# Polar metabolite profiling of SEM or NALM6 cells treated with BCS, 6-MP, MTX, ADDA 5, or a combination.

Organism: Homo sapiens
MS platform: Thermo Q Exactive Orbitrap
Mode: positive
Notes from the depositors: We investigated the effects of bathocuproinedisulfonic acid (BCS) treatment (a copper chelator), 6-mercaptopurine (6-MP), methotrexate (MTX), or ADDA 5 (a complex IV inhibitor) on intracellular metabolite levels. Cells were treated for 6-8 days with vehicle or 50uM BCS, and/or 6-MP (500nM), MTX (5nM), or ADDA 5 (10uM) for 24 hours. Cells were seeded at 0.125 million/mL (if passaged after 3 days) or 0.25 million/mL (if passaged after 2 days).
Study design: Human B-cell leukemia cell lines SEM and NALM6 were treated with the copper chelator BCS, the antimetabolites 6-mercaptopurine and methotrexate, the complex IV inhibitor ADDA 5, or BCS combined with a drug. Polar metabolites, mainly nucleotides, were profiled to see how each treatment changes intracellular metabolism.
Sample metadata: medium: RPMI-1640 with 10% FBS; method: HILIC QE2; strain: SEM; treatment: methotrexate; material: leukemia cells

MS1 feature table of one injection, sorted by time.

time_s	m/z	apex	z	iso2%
334	102.091	1.4e5	-	-
334	151.050	1.4e5	-	-
334	234.098	1.4e5	-	-
334	128.045	1.3e5	-	-
334	280.038	1.3e5	-	-
334	217.108	1.3e5	-	-
336	204.123	9.9e5	1	-
336	479.032	7.4e5	1	-
336	156.011	3.7e5	-	-
336	395.994	2.1e5	-	-
336	477.016	2.1e5	-	-
336	377.984	2.1e5	-	-
336	438.042	2.1e5	-	-
336	467.032	2.0e5	-	-
336	285.108	1.9e5	-	-
336	196.108	1.7e5	-	-
336	395.971	1.5e5	-	-
336	181.061	1.4e5	-	-
336	230.103	1.3e5	-	-
336	153.042	1.3e5	-	-
336	229.082	1.3e5	-	-
336	312.064	1.3e5	-	-
337	211.071	3.1e5	-	-
337	300.064	2.0e5	-	-
339	209.056	3.4e5	-	-
339	455.032	3.4e5	-	-
339	380.964	2.9e5	-	-
339	152.034	2.0e5	-	-
339	380.984	1.8e5	-	-
339	135.081	1.5e5	-	-
339	491.032	1.5e5	-	-
339	165.996	1.5e5	-	-
339	298.085	1.3e5	-	-
339	257.022	1.2e5	-	-
340	124.096	3.8e5	-	-
340	266.088	2.1e5	-	-
340	257.048	1.6e5	-	-
340	103.500	1.4e5	-	-
344	124.097	1.8e5	-	-
347	287.087	1.4e6	1	-
